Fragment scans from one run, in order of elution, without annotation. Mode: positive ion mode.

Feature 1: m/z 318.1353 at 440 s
MZ: 44.980 58.949 58.972 59.891 71.021 100.995 106.063 114.010 115.008 116.006 117.065 121.062 121.102 127.954 128.062 131.089 133.100 136.076 138.091 139.001 141.021 142.026 143.017 145.066 161.095 162.096 178.120 216.997
Intensity: 7.2 8.9 9.5 7.9 9.5 8.2 7.2 47.5 7.9 28.1 21.4 14.2 9.3 7.7 8.6 7.7 30.0 7.2 7.4 7.2 100.0 10.4 58.6 8.1 49.3 7.5 14.6 8.9

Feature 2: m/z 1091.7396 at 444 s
MZ: 143.020 150.012 196.948 205.148 222.951 240.957 242.960 243.970 305.167 313.344 329.211 356.090 403.130 409.146 410.146 411.148 412.150 413.155 505.362 537.392 577.332 578.334 579.330 579.392 580.334 581.330 581.481 617.335
Intensity: 6.8 4.7 4.4 3.8 6.0 22.8 36.8 4.1 4.2 4.2 6.4 4.0 3.9 34.2 6.3 9.5 6.6 4.2 3.9 10.9 100.0 36.0 47.5 4.4 11.6 3.9 5.3 3.9

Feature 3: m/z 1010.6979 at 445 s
MZ: 52.925 90.052 109.010 143.015 162.025 163.147 248.097 329.205 329.255 347.193 405.825 476.871 492.289 495.277 496.293 497.300 497.367 498.301 498.365 502.539 536.466 537.393 537.485 537.626 538.318 538.395 539.393 540.399
Intensity: 3.0 2.9 3.0 11.4 2.9 2.9 3.2 3.3 3.8 3.2 3.0 3.0 3.4 2.9 51.6 16.7 3.8 7.0 3.4 3.1 4.4 100.0 3.2 2.9 4.1 51.2 18.8 3.6

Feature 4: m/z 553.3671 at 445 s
MZ: 65.981 71.915 101.056 107.084 121.105 146.968 149.131 157.103 163.142 167.938 203.132 217.202 227.203 241.077 244.209 250.917 299.338 306.323 385.457 452.944 467.241 491.327 506.320 524.343 530.335 536.440 550.373 550.628
Intensity: 38.8 62.2 47.9 49.0 50.0 50.0 77.5 46.9 45.9 45.9 41.8 46.9 57.1 44.9 40.8 43.9 43.9 46.9 45.9 40.8 40.8 39.8 42.9 45.9 69.4 45.9 39.8 100.0

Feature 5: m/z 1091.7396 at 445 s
MZ: 125.126 143.016 144.018 184.887 240.958 242.956 244.945 296.058 334.356 409.146 410.143 411.143 412.145 413.145 434.149 455.073 458.305 537.391 553.960 563.714 577.076 577.331 578.336 579.330 579.415 580.332 581.326 581.485
Intensity: 3.1 4.7 3.3 3.0 16.2 17.9 3.5 3.1 3.0 40.4 9.3 11.9 3.8 3.0 2.9 3.5 4.3 6.2 3.2 3.0 3.8 100.0 31.8 50.3 3.0 18.5 5.6 3.0

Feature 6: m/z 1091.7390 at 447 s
MZ: 97.100 105.938 168.930 179.104 219.219 240.957 242.954 301.960 306.316 307.167 380.165 380.313 409.147 410.145 411.145 412.153 436.291 459.785 515.774 537.391 538.403 577.335 578.338 579.332 580.330 581.338 581.459 583.313
Intensity: 4.7 5.9 4.4 4.8 4.4 15.5 9.0 4.8 4.9 4.2 4.8 4.4 19.8 19.0 16.3 6.7 5.0 4.7 4.3 7.8 7.7 100.0 34.9 65.8 12.4 5.1 4.4 4.4

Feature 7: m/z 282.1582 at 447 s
MZ: 90.098 107.048 108.052 120.059 123.078 133.065 135.082 145.094 146.086 154.062 155.074 167.075 168.083 170.095 172.098 179.095 180.086 183.070 193.070 196.115 197.085 198.093 212.114 224.102 226.096 227.100 266.132 282.159
Intensity: 9.5 26.0 9.9 9.5 16.3 16.1 10.4 10.0 10.0 10.8 12.5 9.1 19.3 15.7 13.8 11.2 12.3 22.4 10.2 9.5 9.9 15.7 11.0 16.5 100.0 13.3 18.0 33.2

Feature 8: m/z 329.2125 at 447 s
MZ: 134.942 136.937 138.141 139.936 141.985 144.939 146.942 148.920 155.004 158.937 160.925 162.933 164.927 174.935 180.946 181.949 184.938 191.048 218.795 220.983 222.889 234.988 240.290 245.009 249.025 269.114 297.038 307.132
Intensity: 24.4 24.9 21.8 31.5 26.4 23.4 23.9 20.8 22.8 26.4 20.3 47.2 28.9 23.9 100.0 22.3 22.8 21.3 20.8 23.4 22.8 21.3 32.5 23.9 20.8 20.3 20.8 22.3

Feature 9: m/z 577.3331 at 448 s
MZ: 105.067 126.925 128.064 143.018 151.114 159.102 168.937 170.936 174.099 186.952 188.944 198.764 224.944 240.959 241.964 242.949 289.288 337.182 384.914 409.142 410.141 411.157 412.140 477.071 505.331 537.389 574.414 575.322
Intensity: 23.6 17.6 29.2 26.1 23.6 21.6 51.8 26.1 26.1 24.1 23.6 24.1 19.6 100.0 19.1 23.6 28.6 20.1 21.1 37.2 22.1 18.1 22.6 19.6 21.1 31.2 21.6 19.1

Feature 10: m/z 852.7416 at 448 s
MZ: 95.084 143.015 144.018 145.018 162.033 186.949 192.142 313.206 318.275 329.121 331.210 337.100 339.286 340.287 340.975 341.247 347.248 370.081 404.334 421.200 537.391 538.386 539.374 539.440 563.982 755.551 758.574 807.989
Intensity: 16.6 100.0 28.8 15.9 20.9 15.9 16.6 14.9 16.9 17.6 21.2 28.5 83.1 51.3 14.9 15.2 16.6 16.2 14.6 17.2 83.8 32.8 16.2 14.9 21.2 16.2 14.6 28.1

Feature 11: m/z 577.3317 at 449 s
MZ: 99.907 127.828 134.036 140.936 143.022 149.128 166.921 167.936 168.934 170.811 170.937 186.948 188.955 196.942 224.951 240.959 242.955 250.252 348.284 392.377 395.363 406.321 409.144 411.129 563.477 574.376 575.382 575.507
Intensity: 29.1 24.7 22.5 19.8 33.0 25.3 29.7 31.3 43.9 26.4 23.6 42.3 19.8 25.8 23.6 100.0 98.3 20.9 22.0 19.8 19.8 22.0 87.4 31.9 21.4 22.0 38.5 23.6

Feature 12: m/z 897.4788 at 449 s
MZ: 107.049 107.086 125.091 157.100 163.109 184.197 191.095 205.122 219.173 259.174 289.197 329.218 363.281 379.242 397.150 415.177 471.251 537.389 562.286 563.228 564.230 618.560 619.281 620.312 641.389 675.344 824.434 895.575
Intensity: 56.3 33.5 28.5 26.6 100.0 31.6 29.7 38.0 41.8 31.0 27.2 27.2 32.3 32.9 29.7 93.0 28.5 47.5 27.2 90.5 52.5 30.4 100.0 38.0 32.9 41.1 27.9 49.4

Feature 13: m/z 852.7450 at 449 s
MZ: 125.093 143.014 144.020 145.017 161.026 212.186 245.935 261.718 273.188 329.210 331.693 339.285 340.286 344.180 358.072 449.848 510.224 537.389 538.397 543.358 567.424 572.337 593.339 655.978 698.251 755.504 803.232 807.997
Intensity: 15.1 100.0 16.1 15.1 21.2 17.7 14.1 14.8 14.1 30.9 14.5 81.0 56.6 14.1 17.4 18.7 17.0 83.0 36.6 17.0 15.1 14.5 14.5 17.7 14.8 47.3 16.4 33.8

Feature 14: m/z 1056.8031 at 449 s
MZ: 537.393 538.397 539.397 540.395 541.393
Intensity: 100.0 94.9 46.1 14.9 2.2

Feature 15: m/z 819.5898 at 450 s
MZ: 139.910 145.111 161.135 173.083 216.139 218.780 219.175 220.177 221.118 305.189 308.259 309.179 348.250 364.162 497.353 510.345 511.354 512.366 537.383 538.370 538.404 550.405 553.390 751.781 772.579 773.589 777.521 816.992
Intensity: 29.3 28.7 32.3 28.7 31.1 30.5 84.8 40.2 34.2 45.1 28.7 34.2 28.7 50.6 36.0 42.1 91.5 100.0 55.5 54.9 29.9 28.7 34.8 32.3 30.5 64.0 29.9 29.9

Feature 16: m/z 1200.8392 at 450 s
MZ: 166.795 170.936 223.094 233.012 275.704 310.781 331.218 369.200 371.851 394.011 416.182 440.542 446.830 499.940 537.393 538.081 538.326 538.397 539.392 540.397 543.390 685.434 686.428 687.423 687.454 688.442 689.267 692.262
Intensity: 2.1 2.9 2.5 2.5 2.7 2.4 2.5 2.1 2.3 2.4 2.1 2.1 2.2 2.3 100.0 2.6 2.4 38.4 7.0 3.3 2.2 18.7 8.9 2.9 2.5 2.2 2.9 2.3

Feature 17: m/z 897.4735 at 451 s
MZ: 107.051 143.071 149.068 159.077 163.108 187.064 249.104 307.133 329.117 358.151 370.364 385.254 415.171 535.333 537.391 538.394 539.416 563.223 563.406 564.252 582.389 616.745 619.090 619.287 620.277 621.298 675.360 883.419
Intensity: 29.9 18.4 16.3 23.1 67.0 16.0 16.7 21.1 17.0 16.3 16.0 16.7 37.7 16.0 100.0 56.8 23.5 71.4 16.3 36.1 16.7 35.4 17.7 28.2 26.5 18.0 40.5 20.4

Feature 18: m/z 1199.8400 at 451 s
MZ: 82.074 211.138 219.170 226.954 259.174 272.866 433.990 457.431 479.656 485.910 505.567 515.072 518.081 534.882 537.116 537.235 537.391 538.398 539.393 540.386 543.868 685.437 686.434 687.421 688.447 689.578 921.580
Intensity: 2.1 2.3 2.0 2.1 2.7 2.4 2.1 2.0 2.3 2.1 2.2 2.1 2.1 2.2 2.8 2.7 100.0 45.7 16.8 3.2 2.1 14.7 9.3 2.8 3.1 2.2 3.2

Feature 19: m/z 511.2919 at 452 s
MZ: 73.106 88.981 96.092 100.006 105.000 115.020 119.018 119.083 125.148 125.878 133.030 137.055 141.066 143.016 145.101 151.148 161.029 165.100 173.125 185.130 233.145 301.220 329.211 374.161 477.018 481.282 509.375 511.289
Intensity: 3.3 3.3 3.2 3.8 16.4 24.6 3.2 3.3 3.4 3.8 21.6 3.3 3.3 100.0 4.0 3.9 14.8 3.4 3.3 4.2 3.6 3.6 4.3 3.5 3.5 3.4 4.4 10.8

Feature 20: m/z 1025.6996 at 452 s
MZ: 111.119 123.115 143.014 161.023 176.151 189.168 225.155 241.151 276.128 364.192 431.320 454.796 461.831 506.082 510.691 511.295 511.729 513.304 515.291 536.953 537.001 537.046 537.313 537.392 538.394 538.986 539.396 607.393
Intensity: 2.4 2.7 8.4 2.6 2.2 2.5 2.1 2.2 2.2 2.1 2.1 2.5 2.2 2.1 2.2 22.4 2.1 3.2 2.1 2.4 2.6 2.2 3.4 100.0 30.8 2.1 8.8 2.2

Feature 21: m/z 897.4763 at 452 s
MZ: 107.049 115.017 163.110 171.081 193.153 205.121 219.171 236.133 267.123 288.165 289.007 385.265 386.239 409.783 457.180 491.436 526.071 537.391 538.404 539.384 563.225 596.577 619.296 620.284 675.346 676.360 731.409 895.591
Intensity: 24.1 10.5 30.0 11.9 11.0 27.2 17.8 11.7 11.5 10.3 10.3 11.7 10.3 13.1 13.1 12.2 13.1 100.0 31.6 11.2 30.9 10.5 26.2 11.7 39.8 13.8 15.9 18.0

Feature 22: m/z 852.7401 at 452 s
MZ: 55.040 95.086 125.077 126.045 136.067 143.014 180.114 182.142 219.219 267.028 303.300 328.676 329.212 331.204 338.114 338.330 339.285 340.295 369.223 460.967 509.347 517.274 534.403 537.381 538.390 543.362 567.423 755.495
Intensity: 17.3 18.8 15.1 14.2 16.8 100.0 12.2 17.9 12.2 14.2 12.5 12.2 36.6 13.1 22.2 19.3 19.9 12.8 12.2 12.2 13.1 13.9 17.3 23.0 24.4 13.4 12.8 15.1

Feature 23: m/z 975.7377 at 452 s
MZ: 83.000 111.115 115.028 143.015 161.025 205.205 234.229 259.248 291.116 299.289 314.093 321.118 330.239 331.099 401.222 404.237 458.441 459.255 463.397 507.354 537.385 538.376 619.327 909.609 957.734 957.744 958.731 975.731
Intensity: 16.8 24.2 16.5 28.6 26.0 24.5 17.9 16.8 18.3 17.6 19.8 17.2 19.0 18.7 19.8 25.6 19.4 28.2 19.0 17.9 33.3 16.5 19.8 17.2 26.0 38.8 27.8 100.0

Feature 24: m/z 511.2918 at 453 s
MZ: 70.984 81.110 81.978 89.003 104.999 105.065 109.895 115.020 122.101 123.120 126.128 129.039 133.033 135.112 143.015 159.117 161.024 161.122 221.177 229.154 255.728 257.232 273.181 275.110 295.154 318.800 331.193 511.293
Intensity: 3.1 4.0 3.8 3.0 10.4 3.1 3.3 19.9 3.0 3.5 3.0 3.0 7.9 5.4 100.0 6.1 12.3 3.2 3.4 3.3 3.6 4.0 3.6 5.3 4.2 3.7 3.6 3.6

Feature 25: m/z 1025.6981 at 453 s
MZ: 105.003 123.115 125.010 138.134 139.146 143.017 163.144 269.928 311.149 329.212 330.232 332.124 360.052 369.965 403.421 417.827 433.257 434.260 501.106 508.485 511.288 512.277 513.411 536.909 537.391 538.397 539.388 572.341
Intensity: 5.9 6.7 5.9 5.6 11.1 10.4 5.8 5.7 6.4 8.1 7.7 7.7 8.1 5.6 5.7 5.3 6.6 5.4 5.8 6.6 14.6 5.6 5.7 6.6 100.0 42.7 14.6 5.8

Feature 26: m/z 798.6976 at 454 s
MZ: 78.885 83.933 86.009 91.964 115.024 143.015 144.019 145.014 161.026 180.959 202.968 232.984 249.977 284.291 285.296 291.082 329.212 330.226 375.190 463.822 509.171 511.127 537.385 543.362 544.872 749.343 751.365 796.557
Intensity: 4.1 5.0 4.5 4.7 8.2 100.0 12.0 6.1 12.8 4.4 5.7 4.1 5.2 38.6 5.8 4.1 14.0 6.1 6.7 4.1 5.4 5.0 7.1 6.9 4.7 6.4 6.8 6.1

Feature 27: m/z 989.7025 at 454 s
MZ: 143.015 144.019 161.027 251.011 251.045 276.064 307.108 308.113 312.351 325.671 329.213 330.212 363.171 364.175 365.171 419.232 420.238 422.242 475.291 476.296 477.311 479.265 480.270 515.410 519.265 537.390 538.406 886.450
Intensity: 30.8 5.1 5.9 3.2 13.1 2.4 44.6 10.1 2.3 2.3 17.2 2.3 100.0 29.0 3.8 56.4 14.6 2.6 15.8 9.4 3.9 22.4 2.6 2.7 5.3 30.2 8.4 2.2

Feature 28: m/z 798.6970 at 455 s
MZ: 66.086 115.019 136.122 143.015 145.005 161.027 162.933 218.990 228.203 234.957 249.056 283.270 284.292 293.211 329.216 344.128 459.281 459.789 529.578 543.373 543.872 544.376 544.458 549.354 749.354 751.366 752.366 794.529
Intensity: 12.2 10.3 8.4 100.0 8.5 8.5 13.1 8.4 8.4 9.1 9.8 8.7 65.9 9.6 24.4 8.5 14.6 9.2 11.0 22.3 9.1 22.3 9.6 9.4 18.6 13.1 12.4 9.4

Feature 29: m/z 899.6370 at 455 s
MZ: 95.084 107.018 107.045 108.050 109.097 120.886 149.058 163.048 163.110 164.116 173.134 311.156 385.239 429.310 457.180 512.492 537.393 538.224 538.391 539.396 563.228 564.227 619.289 620.296 665.376 675.356 676.347 736.810
Intensity: 8.8 10.3 11.8 10.8 11.0 12.5 17.3 9.0 38.3 13.1 10.3 9.9 13.4 11.2 9.0 9.5 100.0 9.0 32.3 10.8 23.5 23.5 18.8 9.9 9.3 10.8 9.3 9.5

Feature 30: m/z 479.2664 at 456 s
MZ: 98.079 109.104 133.086 154.066 169.990 189.212 233.033 234.033 241.223 251.047 252.055 253.052 258.268 268.269 301.144 307.108 308.112 309.113 321.657 338.719 363.181 364.052 364.180 365.170 368.688 403.220 458.667 479.268
Intensity: 2.5 3.5 2.4 3.4 2.4 3.2 2.6 3.2 2.5 13.7 8.5 3.6 2.7 2.5 2.9 4.6 7.4 5.7 2.5 2.8 3.4 3.3 5.9 4.1 2.5 3.5 2.5 100.0

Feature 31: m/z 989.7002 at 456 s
MZ: 115.023 143.014 144.016 161.025 251.043 307.108 308.112 309.116 329.211 330.215 363.171 363.240 364.173 365.178 401.221 419.232 420.236 421.243 475.294 476.294 479.266 480.269 515.408 519.260 537.392 538.398 539.383
Intensity: 3.6 21.9 3.0 4.5 12.1 30.4 8.0 2.2 10.5 3.6 100.0 2.0 18.2 3.4 2.1 40.7 11.8 3.0 19.3 4.0 29.8 8.0 3.6 3.5 48.1 11.7 2.4

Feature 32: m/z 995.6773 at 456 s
MZ: 143.017 144.015 161.021 268.051 298.298 307.107 308.117 319.704 329.214 363.170 364.177 365.180 366.178 420.237 422.258 458.284 476.308 477.815 479.267 479.336 480.269 481.273 519.247 520.264 523.391 537.394 538.397 539.390
Intensity: 3.2 3.8 4.4 2.8 2.6 8.1 5.5 2.6 2.7 8.5 7.3 4.1 7.1 4.3 2.9 2.7 3.4 3.2 72.0 2.6 20.1 5.6 3.9 4.3 2.6 100.0 37.3 20.3

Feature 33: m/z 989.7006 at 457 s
MZ: 115.021 143.015 144.021 161.026 251.043 252.044 305.957 307.108 308.110 329.213 330.214 363.170 364.172 365.176 419.233 420.236 421.251 475.292 476.306 479.263 497.256 519.256 520.259 537.394 538.398
Intensity: 2.5 31.5 2.9 6.2 8.5 2.5 2.0 37.0 4.2 18.8 4.4 100.0 16.4 4.2 41.0 11.1 2.3 14.1 3.1 8.2 2.5 5.6 3.4 13.5 4.0

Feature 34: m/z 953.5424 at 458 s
MZ: 107.047 129.988 147.083 149.056 151.920 163.113 262.808 268.114 307.142 308.116 339.133 363.168 415.074 415.174 416.169 416.196 441.315 471.230 480.420 537.388 538.384 563.222 564.224 619.287 711.302 712.306 731.408 767.364
Intensity: 21.0 15.7 34.6 46.3 16.4 41.7 17.0 16.1 16.1 22.2 17.3 19.1 17.3 37.4 18.8 16.1 16.1 40.7 16.4 47.5 20.4 100.0 46.6 41.4 16.7 16.4 36.4 20.7

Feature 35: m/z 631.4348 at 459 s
MZ: 147.067 177.089 183.097 202.993 205.085 211.245 223.064 226.166 233.079 245.133 251.024 251.082 269.101 283.951 284.147 308.165 355.064 360.653 415.200 452.389 460.267 471.449 518.149 549.350 575.357 628.424 629.089 631.429
Intensity: 15.1 16.0 15.7 16.3 12.3 14.3 12.9 12.0 11.7 13.4 11.7 20.9 12.6 15.7 12.9 12.6 11.7 12.0 14.3 14.9 11.7 16.0 15.4 13.4 15.4 13.1 22.9 100.0

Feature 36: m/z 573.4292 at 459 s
MZ: 143.014 150.996 151.145 165.103 168.036 168.935 177.090 204.149 217.094 222.942 232.211 239.147 240.958 241.161 247.157 253.062 285.096 289.136 329.132 331.218 371.173 373.181 376.178 389.308 535.412 570.355 571.318 573.434
Intensity: 12.3 8.0 10.9 7.2 7.2 7.2 8.2 8.2 8.6 8.9 8.4 8.8 29.0 7.6 7.2 7.4 9.3 7.2 8.4 8.4 9.1 7.4 7.4 7.8 17.3 8.4 8.4 100.0

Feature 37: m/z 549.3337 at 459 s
MZ: 114.938 120.956 121.096 151.077 161.055 168.948 183.167 184.933 189.054 203.030 207.059 207.075 217.199 225.070 251.055 265.249 282.223 355.238 397.273 429.318 433.253 437.223 439.298 528.302 545.303 546.389 547.353 549.341
Intensity: 19.9 23.6 21.3 27.3 35.2 23.6 35.6 21.3 22.2 22.2 19.4 22.7 20.4 33.8 23.6 19.9 22.7 22.7 20.4 24.5 35.2 25.0 20.8 24.1 19.4 21.3 22.7 100.0

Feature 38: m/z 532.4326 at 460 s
MZ: 63.042 69.904 105.000 115.013 117.018 143.016 144.015 145.011 161.027 170.086 178.132 184.106 189.122 203.140 251.042 282.353 307.116 311.985 363.163 364.163 399.112 472.400 479.234 493.937 495.287 529.405 530.225 530.411
Intensity: 16.0 14.7 100.0 46.3 13.7 57.7 15.7 29.7 14.0 14.7 15.7 13.0 14.7 13.0 33.3 14.3 30.0 16.0 21.7 18.7 13.0 14.3 14.3 13.3 18.0 43.7 17.7 49.3

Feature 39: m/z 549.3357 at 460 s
MZ: 97.027 117.960 121.094 133.061 137.053 156.898 176.082 179.154 185.079 187.143 188.952 191.183 207.065 225.074 226.077 231.208 241.962 249.116 298.336 299.341 324.766 436.279 437.206 489.311 493.285 514.143 547.351 549.342
Intensity: 25.0 24.5 26.6 47.9 25.5 24.5 24.5 29.2 32.8 26.6 25.0 25.0 65.6 65.6 27.6 25.5 28.6 24.0 29.2 25.0 26.6 27.6 32.3 100.0 31.8 24.0 25.5 89.1

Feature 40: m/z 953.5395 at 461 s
MZ: 107.050 149.057 149.102 163.108 164.109 179.066 189.086 193.195 401.242 415.183 479.430 513.227 537.380 538.390 563.228 564.216 591.402 619.287 619.360 620.293 675.359 676.351 676.358 706.967 731.422 731.473 732.430 936.545
Intensity: 35.5 33.5 18.6 86.4 24.8 27.3 20.3 21.5 18.6 20.7 19.8 21.9 45.0 21.5 100.0 19.8 19.4 54.5 27.3 34.3 51.2 35.5 40.1 25.2 38.4 22.7 19.8 20.7

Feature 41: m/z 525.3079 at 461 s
MZ: 63.979 95.090 104.023 113.020 127.060 133.097 149.133 150.122 159.072 185.052 189.053 191.120 207.067 222.117 229.156 237.135 273.215 275.115 289.996 323.269 329.233 351.176 353.234 481.302 482.298 508.270 523.291 525.309
Intensity: 22.4 20.5 16.8 17.9 19.0 14.6 16.0 14.6 15.3 16.0 19.0 20.5 19.4 14.9 45.5 18.7 17.5 39.2 17.9 17.9 14.9 19.8 17.9 16.4 14.9 17.2 17.2 100.0

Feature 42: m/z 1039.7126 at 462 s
MZ: 143.015 203.180 209.919 226.957 234.939 241.053 249.248 305.199 341.961 380.311 419.208 492.465 506.490 519.268 522.376 525.311 526.312 537.154 537.394 537.488 538.400 539.389 540.396 541.129 543.369 543.880 544.363 805.400
Intensity: 7.7 5.1 6.9 5.8 5.7 5.8 5.3 5.1 5.3 5.9 5.7 6.2 5.5 6.9 9.0 30.5 13.8 5.9 100.0 6.2 50.2 16.9 10.6 5.1 6.6 10.1 6.6 11.2

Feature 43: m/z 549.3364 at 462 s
MZ: 97.100 107.088 135.077 139.074 139.151 143.024 149.133 151.082 161.853 165.047 167.066 185.084 204.160 207.059 214.162 225.070 226.077 293.188 298.338 321.139 330.176 347.219 376.167 437.221 441.290 491.331 507.374 549.339
Intensity: 40.0 43.6 46.4 50.0 42.7 41.8 42.7 50.9 46.4 45.5 63.6 70.0 46.4 50.9 42.7 67.3 46.4 41.8 58.2 45.5 41.8 42.7 44.6 95.5 43.6 43.6 48.2 100.0

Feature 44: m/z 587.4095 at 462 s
MZ: 84.093 105.073 114.095 133.031 160.123 165.169 186.142 187.145 190.076 202.967 204.154 221.177 228.140 251.052 271.208 275.070 305.282 317.040 329.204 361.255 363.331 519.261 520.290 531.367 533.843 541.393 545.381 587.410
Intensity: 12.5 17.8 16.2 14.9 19.8 11.9 12.5 16.5 18.2 15.2 14.9 13.2 16.5 15.5 11.9 13.2 16.2 16.2 12.9 13.2 12.2 15.5 18.2 21.4 17.2 13.2 14.2 100.0

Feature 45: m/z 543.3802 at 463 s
MZ: 95.086 131.084 136.113 139.076 144.106 148.936 150.127 161.051 162.936 165.167 182.946 195.066 234.006 247.009 316.809 317.302 330.122 331.098 332.106 334.232 340.953 372.196 459.366 509.504 540.390 541.383 541.464 543.386
Intensity: 9.4 8.5 9.0 8.1 8.8 8.1 8.1 8.5 10.5 8.3 10.7 8.5 7.9 10.1 10.8 9.7 10.7 8.8 10.1 9.4 9.0 10.1 8.1 8.1 11.6 11.7 23.6 100.0

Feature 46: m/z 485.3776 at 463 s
MZ: 124.089 135.114 149.127 163.076 174.946 182.029 182.102 184.238 213.164 228.149 244.184 267.136 275.245 287.257 306.731 326.400 328.269 328.691 329.077 330.150 330.255 332.230 343.162 386.379 401.162 468.472 483.348 485.381
Intensity: 24.3 44.4 23.8 23.8 16.4 18.2 20.6 16.4 18.2 21.5 18.2 25.2 18.7 18.7 19.2 18.2 15.4 18.2 21.5 27.1 16.4 15.4 22.0 16.4 18.7 19.6 17.3 100.0

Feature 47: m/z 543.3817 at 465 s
MZ: 92.102 109.068 109.101 117.898 133.061 135.070 137.130 143.016 164.927 173.871 182.943 198.198 217.055 220.989 234.956 243.053 261.190 269.173 303.168 351.165 401.417 403.154 509.145 525.346 540.377 540.452 541.428 543.386
Intensity: 17.2 23.3 16.5 16.5 18.6 20.1 17.2 15.1 15.1 17.2 15.8 16.8 18.3 17.2 31.9 15.4 17.2 17.2 16.5 16.1 17.2 16.1 15.8 15.8 21.5 16.8 27.2 100.0

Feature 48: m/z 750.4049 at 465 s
MZ: 218.218 220.938 235.156 239.106 249.157 301.137 331.154 333.079 362.265 390.314 432.127 463.278 505.214 537.399 580.340 591.009 651.348 693.339 694.358 695.354 696.356 709.380 709.854 710.387 711.379 712.378 746.469 747.490
Intensity: 8.6 8.6 9.1 9.3 9.1 8.2 8.6 8.6 14.0 10.6 8.8 8.2 8.8 8.8 8.6 9.5 8.0 12.9 18.3 10.8 9.5 100.0 10.1 43.8 38.8 46.1 12.3 8.0

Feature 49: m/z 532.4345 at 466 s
MZ: 63.939 89.007 96.089 104.997 115.026 134.179 135.117 143.016 144.011 145.008 157.080 161.132 181.155 185.098 186.895 251.033 279.208 307.823 316.788 318.786 369.198 372.128 389.253 427.855 529.419 529.511 530.415 532.429
Intensity: 19.0 15.0 15.0 19.8 16.2 21.1 23.9 100.0 21.5 14.6 22.3 19.0 19.4 21.1 15.8 16.6 18.6 19.0 16.6 17.8 16.2 15.4 15.8 15.0 17.4 18.2 27.5 16.2

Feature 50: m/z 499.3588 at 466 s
MZ: 107.088 109.099 146.937 161.026 171.123 187.080 225.936 227.173 248.124 283.066 296.153 299.179 305.133 326.264 338.781 341.954 369.208 399.203 427.287 441.209 447.546 476.901 481.454 496.453 496.506 497.317 497.371 499.355
Intensity: 15.4 10.4 12.0 9.9 11.7 10.7 9.4 16.7 10.4 11.7 10.7 9.7 16.2 12.8 10.7 9.7 30.0 9.7 11.2 14.9 10.4 12.5 9.9 12.3 10.2 20.6 10.2 100.0

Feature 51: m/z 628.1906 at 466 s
MZ: 75.009 101.062 131.075 133.065 207.030 223.062 223.103 225.040 225.067 227.038 236.746 266.997 281.049 283.027 285.003 286.017 299.065 301.058 341.021 342.006 346.010 355.068 356.063 357.065 359.032 595.052 624.569 626.400
Intensity: 27.8 29.9 30.9 28.3 51.0 82.0 30.4 66.0 29.4 39.2 25.8 100.0 60.8 43.3 79.4 29.9 45.4 35.1 40.2 28.3 28.3 55.2 34.5 50.5 42.3 26.8 27.3 26.3

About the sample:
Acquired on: maXis
Dose: 10 µM
Run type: standard
Extract: methanol
Study: NIH Pharmacologically Active Library
MassIVE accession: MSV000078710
